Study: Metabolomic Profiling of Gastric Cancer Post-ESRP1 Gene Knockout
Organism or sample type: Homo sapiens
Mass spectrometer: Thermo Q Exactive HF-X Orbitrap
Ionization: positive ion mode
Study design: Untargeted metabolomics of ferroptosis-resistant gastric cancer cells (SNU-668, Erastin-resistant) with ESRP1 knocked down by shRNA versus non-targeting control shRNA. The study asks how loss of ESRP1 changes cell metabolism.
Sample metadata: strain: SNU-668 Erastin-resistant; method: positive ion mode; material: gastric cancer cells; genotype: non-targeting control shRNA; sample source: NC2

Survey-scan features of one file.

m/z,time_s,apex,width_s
83.5363,266,1.4e7,7
74.0328,266,3.4e6,5
594.1830,266,1.0e6,6
84.0956,266,2.3e6,6
592.8072,266,1.0e6,7
827.9215,266,1.0e6,10
709.7913,267,1.4e6,3
360.2118,267,1.3e6,3
423.2739,267,1.3e6,3
125.0379,268,4.7e6,53
679.0650,268,1.9e6,2
792.0765,268,1.7e6,4
224.0735,268,1.1e6,4
679.2080,268,8.7e5,3
791.9074,268,1.2e6,4
170.0628,268,1.6e6,6
745.7119,268,1.4e6,3
100.0246,269,1.5e7,2
186.0435,269,1.3e6,55
82.0142,269,1.4e7,9
132.1018,270,7.3e6,9
677.3500,270,9.1e5,8
102.0916,270,1.1e7,3
594.3074,270,1.1e6,10
593.0579,271,1.2e6,6
114.0735,271,8.9e6,7
790.4093,271,1.7e6,3
186.1486,271,1.1e6,4
445.2866,271,9.1e5,3
540.4863,271,9.0e5,4
565.9240,272,1.6e6,3
754.2291,272,9.0e5,8
212.0937,272,8.9e5,21
436.7732,272,8.6e5,3
84.0954,272,2.4e6,14
678.9223,272,8.2e5,4
592.9328,273,1.2e6,4
790.0739,273,1.0e6,11
238.1069,273,1.5e6,3
566.4262,274,2.1e6,4
